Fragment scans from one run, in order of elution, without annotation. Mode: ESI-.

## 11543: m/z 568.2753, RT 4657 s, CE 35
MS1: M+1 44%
- 287.1671[7]
- 311.2278[7]
- 316.0267[3]
- 405.8361[3]
- 426.3719[4]
- 466.4185[4]
- 471.3276[3]
- 472.0436[5]
- 474.0541[5]
- 478.2237[4]
- 484.3372[12]
- 484.9962[10]
- 494.2090[3]
- 499.9465[1]
- 505.4614[100]
- 522.2741[19]
- 523.7162[6]
- 525.1735[3]
- 540.3040[2]
- 541.3792[2]
- 550.2845[6]
- 551.4443[2]

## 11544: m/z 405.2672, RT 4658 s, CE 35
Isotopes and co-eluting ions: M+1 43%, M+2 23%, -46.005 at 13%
- 134.8798[1]
- 153.0491[1]
- 321.2280[3]
- 340.8004[6]
- 357.7443[1]
- 359.2096[100]
- 359.8439[1]
- 370.1982[1]
- 387.3435[17]

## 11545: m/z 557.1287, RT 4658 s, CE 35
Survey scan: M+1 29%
- 222.9721[2]
- 243.0531[4]
- 261.1750[1]
- 273.2163[2]
- 275.0717[3]
- 317.1094[4]
- 328.7651[2]
- 339.3466[1]
- 383.6838[1]
- 389.4209[1]
- 411.4514[5]
- 469.3390[2]
- 473.5160[3]
- 481.2629[2]
- 490.9705[2]
- 494.9246[2]
- 511.3658[5]
- 513.2039[100]
- 518.8099[2]
- 526.0224[1]
- 538.9810[14]
- 539.8224[9]

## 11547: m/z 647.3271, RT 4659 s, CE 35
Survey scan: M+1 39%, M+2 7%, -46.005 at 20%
- 298.2494[2]
- 341.0489[4]
- 385.3537[2]
- 409.0812[2]
- 455.3229[2]
- 500.2863[2]
- 515.4825[3]
- 535.6037[1]
- 563.2349[15]
- 571.2934[3]
- 574.3392[2]
- 579.5325[2]
- 585.4676[2]
- 587.4615[4]
- 588.2220[10]
- 591.4141[3]
- 600.6711[5]
- 601.3539[100]
- 602.2212[3]
- 611.2332[2]
- 623.7302[3]
- 629.5468[5]

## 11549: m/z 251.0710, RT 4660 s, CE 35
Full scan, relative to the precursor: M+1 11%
- 97.0002[2]
- 116.8976[1]
- 126.1686[1]
- 136.9625[2]
- 138.8801[1]
- 149.1837[3]
- 166.0595[2]
- 179.1373[5]
- 183.0392[4]
- 191.1301[2]
- 204.8295[1]
- 206.0866[2]
- 207.0426[21]
- 208.1224[7]
- 209.0983[4]
- 215.2580[1]
- 222.1014[4]
- 223.2731[7]
- 231.2863[1]
- 233.2646[31]
- 234.9209[5]
- 251.0737[100]

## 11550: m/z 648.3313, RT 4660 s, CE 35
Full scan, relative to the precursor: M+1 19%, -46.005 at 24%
- 249.2552[2]
- 270.8775[2]
- 283.1841[4]
- 402.0460[5]
- 411.2881[2]
- 414.2127[2]
- 475.6951[4]
- 482.5249[3]
- 505.4072[5]
- 554.4849[4]
- 571.6333[12]
- 584.3600[3]
- 586.3655[6]
- 589.8476[2]
- 601.7714[52]
- 602.4174[100]
- 603.8734[19]
- 604.6123[2]
- 606.3295[4]
- 616.4571[16]
- 630.3715[3]
- 631.1365[5]

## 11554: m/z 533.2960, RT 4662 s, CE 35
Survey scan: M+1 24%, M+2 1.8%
- 191.1926[2]
- 235.0942[2]
- 251.2178[62]
- 253.3046[7]
- 365.3706[5]
- 403.3199[1]
- 415.2535[2]
- 441.3929[2]
- 459.4502[4]
- 465.9865[1]
- 487.1678[100]
- 489.2178[4]
- 497.3779[3]
- 498.3906[2]
- 505.4431[2]
- 506.3482[2]
- 515.3476[3]

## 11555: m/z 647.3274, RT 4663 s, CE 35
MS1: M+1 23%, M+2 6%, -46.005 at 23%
- 318.9911[1]
- 341.2366[3]
- 370.4542[1]
- 488.8074[1]
- 545.1277[3]
- 550.0168[1]
- 563.1298[1]
- 584.6317[1]
- 587.3373[2]
- 601.3489[100]
- 629.1432[2]

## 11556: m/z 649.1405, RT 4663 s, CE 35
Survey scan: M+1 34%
- 293.2213[3]
- 309.0968[3]
- 319.2583[3]
- 334.9646[3]
- 375.4229[5]
- 463.6887[3]
- 480.5765[3]
- 503.5867[8]
- 519.2733[4]
- 531.4401[2]
- 564.9833[3]
- 575.0651[2]
- 580.2590[4]
- 581.4415[3]
- 601.6492[6]
- 602.3002[57]
- 603.3740[10]
- 605.3818[100]
- 621.2049[3]
- 628.9352[3]
- 631.3436[13]
- 639.1656[4]

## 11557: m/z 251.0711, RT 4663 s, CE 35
- 95.0379[6]
- 96.9752[19]
- 126.9983[5]
- 137.1209[13]
- 148.8957[13]
- 152.9745[14]
- 161.0021[6]
- 163.0761[3]
- 165.2091[2]
- 179.0789[11]
- 183.1729[9]
- 192.0405[3]
- 194.9853[8]
- 205.2508[7]
- 207.1535[100]
- 208.2017[9]
- 209.2146[35]
- 222.2701[35]
- 223.2038[90]
- 231.2180[7]
- 233.2776[64]

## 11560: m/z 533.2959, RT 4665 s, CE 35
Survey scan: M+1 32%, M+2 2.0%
- 201.1114[2]
- 207.0846[1]
- 233.0812[1]
- 251.2027[55]
- 253.1552[10]
- 259.1977[2]
- 286.0849[2]
- 299.1123[2]
- 415.2977[3]
- 441.3165[6]
- 447.3119[1]
- 449.3369[2]
- 454.9541[1]
- 459.3481[8]
- 459.9553[1]
- 471.5538[2]
- 487.2014[100]
- 489.3967[3]
- 497.2254[1]
- 498.5200[2]
- 514.3640[2]
- 515.4349[4]

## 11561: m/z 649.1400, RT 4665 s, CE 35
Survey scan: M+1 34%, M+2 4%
- 295.9330[2]
- 297.3146[4]
- 314.1359[2]
- 337.2925[5]
- 338.8819[2]
- 405.0323[2]
- 421.1473[4]
- 469.2969[2]
- 496.8810[2]
- 549.4711[2]
- 559.5305[3]
- 564.3963[3]
- 573.5649[2]
- 580.6832[6]
- 598.5076[3]
- 602.2204[100]
- 603.2322[6]
- 605.3129[82]
- 613.2291[4]
- 616.2978[2]
- 620.8185[2]
- 631.2066[15]

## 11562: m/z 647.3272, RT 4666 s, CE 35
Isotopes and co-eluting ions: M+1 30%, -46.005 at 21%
- 372.3969[4]
- 429.4969[3]
- 445.4780[3]
- 475.3718[2]
- 508.4194[4]
- 516.2925[2]
- 552.3826[2]
- 554.3282[4]
- 564.1354[15]
- 565.1127[2]
- 578.7268[5]
- 588.4761[4]
- 601.0996[5]
- 602.2711[100]
- 602.9060[5]
- 603.5206[2]
- 604.8558[9]
- 605.4832[3]
- 612.3754[10]
- 616.4704[5]
- 629.3297[2]
- 630.3927[3]

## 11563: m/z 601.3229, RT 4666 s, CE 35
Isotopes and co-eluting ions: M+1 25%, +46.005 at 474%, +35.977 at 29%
- 179.1436[4]
- 203.1251[3]
- 271.2480[4]
- 277.3325[29]
- 281.1543[3]
- 318.9994[5]
- 323.0389[18]
- 339.2129[3]
- 341.2250[100]
- 374.1292[3]
- 440.2745[2]
- 455.5595[7]
- 461.4844[3]
- 499.3943[2]
- 521.4627[3]
- 529.3174[4]
- 544.8885[3]
- 557.0134[14]
- 563.1002[9]
- 565.0981[3]
- 568.5056[4]
- 583.4301[6]

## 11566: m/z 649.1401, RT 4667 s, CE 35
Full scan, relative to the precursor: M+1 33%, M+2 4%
- 341.2859[1]
- 351.3033[1]
- 371.3638[1]
- 381.0544[1]
- 403.1657[3]
- 448.2197[1]
- 502.8257[3]
- 528.7524[2]
- 559.6620[3]
- 564.3098[7]
- 565.2012[8]
- 588.4615[1]
- 591.7736[1]
- 602.3302[78]
- 603.1237[6]
- 603.8820[3]
- 605.2310[100]
- 610.2495[3]
- 612.9944[3]
- 616.5818[2]
- 621.1933[2]
- 630.7391[3]

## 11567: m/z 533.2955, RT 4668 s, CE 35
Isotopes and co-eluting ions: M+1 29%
- 191.2231[3]
- 242.9101[2]
- 250.1556[2]
- 251.2492[47]
- 252.9913[6]
- 258.2452[3]
- 371.0871[3]
- 379.0400[2]
- 397.3990[3]
- 415.4771[7]
- 441.3867[7]
- 443.4479[2]
- 448.9625[3]
- 449.7709[3]
- 455.4674[3]
- 459.5076[24]
- 487.1777[100]
- 489.1514[4]
- 497.2541[3]
- 505.2519[3]
- 515.2366[11]
- 516.3597[3]

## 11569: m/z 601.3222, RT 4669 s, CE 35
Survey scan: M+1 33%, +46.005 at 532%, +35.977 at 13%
- 233.2350[2]
- 269.2342[7]
- 275.3242[3]
- 277.3141[22]
- 293.1788[3]
- 323.1266[24]
- 341.1827[100]
- 417.2482[3]
- 433.3757[2]
- 444.7824[2]
- 475.0304[3]
- 479.7686[2]
- 522.8919[2]
- 523.7385[4]
- 530.6166[6]
- 539.3663[2]
- 555.2850[8]
- 556.9707[2]
- 562.5760[4]
- 563.2910[4]
- 583.6210[6]
- 597.2604[2]

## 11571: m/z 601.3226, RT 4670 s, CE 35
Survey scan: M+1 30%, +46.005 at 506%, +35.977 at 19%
- 277.1839[30]
- 280.9979[3]
- 291.2934[6]
- 293.2082[13]
- 307.0506[2]
- 317.0945[2]
- 323.1724[42]
- 329.3080[3]
- 341.1453[100]
- 384.6894[2]
- 391.3352[5]
- 420.3134[2]
- 421.3346[6]
- 445.4669[2]
- 450.3478[4]
- 456.0611[2]
- 529.4367[2]
- 554.0456[3]
- 557.3271[3]
- 563.2782[30]
- 570.7125[2]
- 583.2269[17]

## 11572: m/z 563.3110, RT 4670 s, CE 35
- 269.0700[100]
- 270.1801[4]
- 311.0428[3]
- 391.3378[1]
- 431.2067[17]
- 432.3958[1]
- 443.2535[2]
- 503.4007[34]
- 519.4014[1]
- 545.2660[2]

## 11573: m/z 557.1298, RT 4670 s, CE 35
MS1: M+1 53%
- 234.9682[1]
- 297.0658[2]
- 307.2240[1]
- 311.1384[3]
- 341.2769[2]
- 349.2500[2]
- 352.1160[1]
- 375.6534[2]
- 382.7760[2]
- 471.4963[2]
- 473.5212[1]
- 477.2834[2]
- 485.1958[1]
- 494.0875[2]
- 501.5215[2]
- 510.3571[2]
- 511.2806[2]
- 513.2145[100]
- 520.3932[2]
- 520.9970[1]
- 538.7501[1]
- 542.4435[7]

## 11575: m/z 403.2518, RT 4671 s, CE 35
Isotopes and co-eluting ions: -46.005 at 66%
- 187.1573[1]
- 243.2842[3]
- 261.2203[6]
- 271.1820[2]
- 272.9644[2]
- 319.3980[3]
- 320.0856[4]
- 329.0998[2]
- 331.2368[4]
- 339.4014[100]
- 345.7354[2]
- 347.9984[4]
- 356.1789[4]
- 357.2393[68]
- 358.9995[11]
- 367.2933[2]
- 371.2366[3]
- 378.0687[6]
- 381.3795[7]
- 385.3370[25]
- 387.3720[18]
- 388.2458[5]

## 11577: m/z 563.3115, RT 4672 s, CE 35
- 224.8759[1]
- 255.3117[1]
- 269.1574[100]
- 270.2184[7]
- 311.1772[4]
- 391.3773[3]
- 409.2833[2]
- 413.1986[2]
- 431.1914[20]
- 443.2030[3]
- 503.3389[85]
- 519.3082[2]
- 545.3773[1]

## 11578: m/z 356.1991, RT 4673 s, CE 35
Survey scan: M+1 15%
- 135.0198[11]
- 166.9905[7]
- 188.1729[24]
- 189.0439[8]
- 202.1788[7]
- 205.0630[22]
- 213.0516[12]
- 214.1370[73]
- 215.1368[10]
- 219.1349[13]
- 220.1759[25]
- 271.2745[5]
- 273.1372[9]
- 281.0793[4]
- 299.2596[16]
- 301.2996[6]
- 312.0707[8]
- 313.0309[6]
- 328.2701[18]
- 337.2744[27]
- 338.2748[100]
- 339.2529[5]

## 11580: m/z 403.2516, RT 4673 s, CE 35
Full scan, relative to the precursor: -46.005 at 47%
- 132.8970[2]
- 190.9673[2]
- 201.0852[3]
- 250.9156[4]
- 251.9512[3]
- 259.2373[4]
- 260.0002[2]
- 271.2161[4]
- 275.3134[1]
- 291.1341[2]
- 315.2723[6]
- 323.2639[2]
- 327.2863[2]
- 339.3170[100]
- 343.1992[2]
- 357.2235[71]
- 359.4082[9]
- 361.2347[4]
- 367.2708[8]
- 371.4253[3]
- 376.1620[1]
- 385.3532[50]

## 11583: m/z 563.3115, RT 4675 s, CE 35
- 255.2985[1]
- 269.1609[66]
- 270.1298[3]
- 311.0093[3]
- 413.3752[1]
- 431.1981[13]
- 432.1492[1]
- 443.3051[3]
- 503.4099[100]
- 545.2161[1]

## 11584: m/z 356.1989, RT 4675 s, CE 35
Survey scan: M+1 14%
- 135.9429[8]
- 165.1308[8]
- 176.1924[9]
- 188.1769[32]
- 189.1505[14]
- 199.1458[10]
- 205.2266[36]
- 213.2543[26]
- 214.1325[100]
- 215.0110[17]
- 219.0735[22]
- 220.1405[18]
- 241.0740[16]
- 271.1967[10]
- 273.3342[7]
- 295.1847[8]
- 310.0179[15]
- 328.3561[41]
- 337.3430[39]
- 338.3049[92]
- 339.2787[10]
- 341.3695[21]

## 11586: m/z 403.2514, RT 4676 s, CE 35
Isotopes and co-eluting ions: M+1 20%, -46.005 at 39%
- 119.9136[3]
- 124.8416[3]
- 168.9486[3]
- 209.0879[2]
- 249.2883[6]
- 283.3130[2]
- 287.0468[4]
- 311.7050[1]
- 315.3303[2]
- 317.3309[1]
- 322.8669[3]
- 339.2822[77]
- 357.1439[100]
- 359.3199[11]
- 367.3863[2]
- 384.7598[6]
- 385.4158[37]
- 386.2230[6]
- 387.3100[4]
- 388.3005[3]
- 389.3752[2]
- 397.2291[2]

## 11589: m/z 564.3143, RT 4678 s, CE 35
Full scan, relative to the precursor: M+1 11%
- 219.8468[1]
- 269.1063[18]
- 270.1766[25]
- 271.0040[1]
- 277.0882[1]
- 308.0082[2]
- 414.3139[1]
- 432.3569[2]
- 444.2361[2]
- 503.7244[28]
- 504.3848[100]
- 517.7707[3]
- 546.6855[1]

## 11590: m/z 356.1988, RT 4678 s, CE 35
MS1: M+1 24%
- 135.0040[10]
- 135.9221[8]
- 167.1833[7]
- 188.1166[32]
- 189.1878[18]
- 205.1638[35]
- 213.0950[19]
- 214.1389[88]
- 214.9965[22]
- 219.1753[25]
- 241.1861[12]
- 243.1960[14]
- 271.2563[16]
- 297.2658[6]
- 299.1882[8]
- 310.0757[9]
- 311.3767[6]
- 312.1635[19]
- 328.3069[36]
- 337.2985[26]
- 338.3174[100]
- 341.3315[29]

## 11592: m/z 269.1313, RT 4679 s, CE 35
- 83.0613[7]
- 129.0206[5]
- 143.1652[3]
- 148.9886[21]
- 151.1063[2]
- 155.0414[2]
- 162.9147[7]
- 165.1567[1]
- 181.1251[9]
- 198.1886[1]
- 201.0697[3]
- 207.1939[10]
- 209.2216[2]
- 210.8310[2]
- 223.1097[74]
- 224.1390[6]
- 225.1521[100]
- 226.9448[3]
- 238.8565[3]
- 241.0475[4]
- 251.2466[37]
- 254.0687[9]

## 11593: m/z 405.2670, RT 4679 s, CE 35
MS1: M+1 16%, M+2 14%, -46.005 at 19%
- 310.9663[4]
- 329.1425[2]
- 339.2683[1]
- 343.3415[12]
- 358.7369[1]
- 361.1982[12]
- 363.2841[2]
- 389.4298[100]

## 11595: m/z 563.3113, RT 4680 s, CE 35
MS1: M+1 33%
- 269.0767[7]
- 270.0763[14]
- 432.3412[3]
- 503.4771[22]
- 504.3459[100]
- 517.9808[1]

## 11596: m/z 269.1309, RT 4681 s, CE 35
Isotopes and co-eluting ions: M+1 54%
- 93.0214[4]
- 114.9311[3]
- 120.8742[4]
- 148.9499[9]
- 151.0714[3]
- 157.9621[2]
- 159.1077[2]
- 180.1202[3]
- 181.1111[9]
- 197.1077[10]
- 198.2547[3]
- 201.0839[10]
- 207.1478[21]
- 209.1118[2]
- 223.0887[54]
- 225.1811[100]
- 226.1051[17]
- 227.1430[18]
- 228.2318[5]
- 241.1857[9]
- 251.2205[58]
- 254.0590[16]

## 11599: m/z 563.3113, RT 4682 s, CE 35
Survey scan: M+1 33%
- 269.0471[7]
- 270.0695[6]
- 270.9891[4]
- 279.2323[1]
- 309.2119[1]
- 311.1051[1]
- 427.0021[1]
- 431.2322[4]
- 433.2213[5]
- 444.2584[2]
- 469.3179[4]
- 503.4437[6]
- 504.3721[19]
- 505.4449[100]
- 507.3489[1]
- 508.4979[1]
- 521.4406[3]
- 530.5877[3]
- 536.3465[2]
- 547.4219[3]
- 550.0864[2]

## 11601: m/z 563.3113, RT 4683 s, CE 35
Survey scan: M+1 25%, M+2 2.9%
- 269.0871[5]
- 270.0840[6]
- 432.3607[2]
- 503.3578[11]
- 504.4399[100]

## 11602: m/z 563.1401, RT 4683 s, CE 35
- 269.0826[14]
- 431.2310[4]
- 503.3089[100]

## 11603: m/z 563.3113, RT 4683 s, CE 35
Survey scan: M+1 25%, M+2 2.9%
- 268.9554[5]
- 270.1653[5]
- 271.1756[11]
- 311.3661[1]
- 311.9675[2]
- 366.3047[2]
- 367.2723[1]
- 392.3077[2]
- 433.1567[3]
- 469.4716[5]
- 490.5848[1]
- 491.4365[1]
- 503.0933[18]
- 504.4493[24]
- 505.3657[100]
- 521.3758[3]
- 522.2336[2]
- 524.1317[2]
- 529.1192[1]
- 547.3699[5]
- 556.9177[1]

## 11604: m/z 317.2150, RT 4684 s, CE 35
- 270.9700[1]
- 299.2575[100]
- 301.2556[2]

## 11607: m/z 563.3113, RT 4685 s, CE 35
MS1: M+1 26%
- 269.0528[6]
- 270.0917[6]
- 271.1805[5]
- 326.9310[1]
- 431.4833[1]
- 469.4001[1]
- 497.3494[1]
- 503.4322[10]
- 504.4566[21]
- 505.4221[100]
- 545.2907[2]
- 546.6933[1]
- 547.4768[5]

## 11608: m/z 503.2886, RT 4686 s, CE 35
- 225.1962[3]
- 243.1562[4]
- 277.2595[100]
- 431.7192[1]
- 441.4534[1]
- 457.2694[6]
- 459.4588[1]
- 485.1620[2]

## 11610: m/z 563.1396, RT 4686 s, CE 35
- 269.0743[15]
- 431.2117[3]
- 503.3613[100]

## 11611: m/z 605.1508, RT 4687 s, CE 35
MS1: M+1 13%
- 269.0550[100]
- 270.1427[1]
- 311.1954[6]
- 443.2653[5]
- 444.4774[1]
- 446.1483[2]
- 473.2757[49]
- 474.4227[1]
- 481.2305[3]
- 527.3766[1]
- 531.1558[1]
- 545.2010[60]
- 558.1854[2]
- 559.1906[1]
- 561.6561[3]
- 563.2322[69]
- 564.7075[1]
- 578.1161[1]
- 587.5228[1]

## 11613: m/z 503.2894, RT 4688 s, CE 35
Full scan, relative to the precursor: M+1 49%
- 225.1395[4]
- 243.2567[2]
- 275.2564[1]
- 277.2746[100]
- 441.3179[1]
- 457.1239[6]
- 459.2967[1]
- 485.3512[1]

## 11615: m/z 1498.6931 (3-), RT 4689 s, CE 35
- 1049.5938[65]
- 1454.4475[100]

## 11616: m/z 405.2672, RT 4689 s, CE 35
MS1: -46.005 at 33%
- 123.0503[1]
- 193.1361[1]
- 259.1292[1]
- 333.1194[2]
- 341.3431[14]
- 359.2919[100]
- 361.2754[2]
- 363.1991[2]
- 387.3318[11]

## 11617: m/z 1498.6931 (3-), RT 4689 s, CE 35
- 640.4087[35]
- 1469.3892[100]
- 1480.7137[25]
- 1644.2399[37]

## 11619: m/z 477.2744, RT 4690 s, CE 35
- 214.9870[1]
- 279.2573[100]

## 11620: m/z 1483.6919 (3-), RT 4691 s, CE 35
- 1299.4093[3]
- 1309.0389[6]
- 1309.7036[6]
- 1324.0071[6]
- 1356.6631[3]
- 1365.4133[4]
- 1424.4132[3]
- 1438.4227[3]
- 1443.8406[15]
- 1447.4196[3]
- 1448.2045[16]
- 1448.8600[3]
- 1452.8884[10]
- 1454.1283[100]
- 1456.8615[3]
- 1458.9186[39]
- 1462.8199[38]
- 1468.7258[12]
- 1963.6029[4]
- 1964.4154[12]
- 1986.2288[4]
- 1986.9437[7]

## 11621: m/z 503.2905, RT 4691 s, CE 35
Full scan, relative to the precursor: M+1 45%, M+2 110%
- 225.0533[3]
- 277.2251[100]
- 341.1950[1]
- 457.2647[2]
- 485.2867[2]

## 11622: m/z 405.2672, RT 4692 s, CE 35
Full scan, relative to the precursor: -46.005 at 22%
- 189.2018[1]
- 315.3768[1]
- 321.1482[1]
- 341.3021[20]
- 345.2336[1]
- 359.3311[100]
- 369.1248[2]
- 387.3596[14]
- 389.4545[2]

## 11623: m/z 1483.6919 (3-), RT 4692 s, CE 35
- 1303.5735[2]
- 1309.8564[13]
- 1324.4655[12]
- 1365.6980[2]
- 1438.4420[3]
- 1439.6851[3]
- 1444.2216[5]
- 1445.0332[3]
- 1447.8031[4]
- 1448.5175[14]
- 1453.1022[7]
- 1454.4581[100]
- 1459.1396[33]
- 1463.1241[30]
- 1468.6935[3]
- 1469.3085[8]
- 1849.0011[7]
- 1879.6794[3]
- 1964.5520[4]
- 1965.2665[10]
- 1986.4955[5]
- 1987.2264[9]

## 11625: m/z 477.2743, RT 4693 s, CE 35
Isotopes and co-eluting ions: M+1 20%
- 215.1247[1]
- 279.3062[100]

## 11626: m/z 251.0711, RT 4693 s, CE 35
- 80.1145[6]
- 128.9841[3]
- 136.9989[23]
- 139.0352[10]
- 151.0136[13]
- 153.0600[8]
- 166.8497[3]
- 179.2291[2]
- 179.9382[10]
- 191.1441[13]
- 192.1376[3]
- 193.9265[40]
- 195.2473[7]
- 207.1126[100]
- 207.9794[26]
- 209.1858[22]
- 223.2621[71]
- 224.1815[23]
- 233.0347[46]
- 234.9486[7]

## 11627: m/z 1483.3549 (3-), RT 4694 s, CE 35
- 1303.4751[4]
- 1309.1880[7]
- 1309.8271[6]
- 1365.4739[6]
- 1377.5643[3]
- 1439.4791[2]
- 1444.4041[8]
- 1448.1653[17]
- 1452.8929[7]
- 1454.1619[100]
- 1454.8365[2]
- 1456.9406[3]
- 1458.7762[24]
- 1462.7726[37]
- 1468.6537[12]
- 1848.2950[5]
- 1849.1599[3]
- 1879.3710[3]
- 1964.4010[10]
- 1965.3289[2]
- 1986.2968[6]
- 1987.1248[7]

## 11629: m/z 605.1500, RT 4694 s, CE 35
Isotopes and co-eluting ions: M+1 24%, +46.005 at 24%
- 269.1091[100]
- 311.1945[3]
- 417.0700[2]
- 443.2307[1]
- 444.2189[1]
- 446.2681[1]
- 455.0435[3]
- 458.3563[2]
- 473.2911[21]
- 503.4364[2]
- 545.2698[31]
- 558.4493[2]
- 561.2852[1]
- 563.3613[52]
- 564.2405[1]
- 586.5851[3]
- 587.4779[4]

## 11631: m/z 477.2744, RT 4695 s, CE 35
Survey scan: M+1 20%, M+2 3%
- 215.1577[2]
- 279.2347[100]

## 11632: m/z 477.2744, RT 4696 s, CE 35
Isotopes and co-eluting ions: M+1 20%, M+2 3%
- 215.1188[2]
- 279.2716[100]
- 280.2926[23]

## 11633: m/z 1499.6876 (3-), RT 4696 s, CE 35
- 491.3661[59]
- 1372.9393[100]
- 1969.4026[27]
- 1980.9303[16]

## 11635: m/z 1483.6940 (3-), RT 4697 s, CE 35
- 1299.4678[3]
- 1303.3186[5]
- 1309.5522[14]
- 1324.0249[8]
- 1365.4991[7]
- 1377.3716[6]
- 1439.6498[3]
- 1444.1237[8]
- 1448.0853[18]
- 1448.9229[3]
- 1452.8141[6]
- 1454.1171[100]
- 1458.8013[29]
- 1462.2191[6]
- 1462.8329[30]
- 1468.7281[10]
- 1848.2683[4]
- 1848.9662[3]
- 1964.4310[7]
- 1965.1630[6]
- 1986.3210[11]
- 1987.2472[6]

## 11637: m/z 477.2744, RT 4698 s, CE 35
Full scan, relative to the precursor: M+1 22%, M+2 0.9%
- 215.1080[2]
- 279.2978[100]
- 280.2924[18]

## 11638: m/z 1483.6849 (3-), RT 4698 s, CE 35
- 740.7590[9]
- 924.4336[7]
- 1155.2407[11]
- 1265.4167[7]
- 1309.0505[39]
- 1309.6731[11]
- 1332.0510[11]
- 1364.9037[7]
- 1377.2108[9]
- 1391.7910[11]
- 1443.5052[9]
- 1452.3868[16]
- 1453.7592[100]
- 1458.3051[43]
- 1462.3375[38]
- 1463.2675[18]
- 1467.9407[25]
- 1468.7264[11]
- 1856.6664[7]
- 1875.0282[7]
- 1963.9252[13]
- 1986.3798[13]

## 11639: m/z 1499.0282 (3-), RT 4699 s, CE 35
- 1050.6826[34]
- 1319.1128[83]
- 1467.5496[100]

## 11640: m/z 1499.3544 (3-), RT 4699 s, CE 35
- 1352.7635[100]

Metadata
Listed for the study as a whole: Petroselinum crispum, blank sample
Mass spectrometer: LTQ-FT (Thermo Fisher Scientific)
This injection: tissue: shoot; cultivar: Paramount; treatment: cultivation shelf grown, 15N labeled; organism: Petroselinum crispum
Project: LC-MS analysis of parsley
Repository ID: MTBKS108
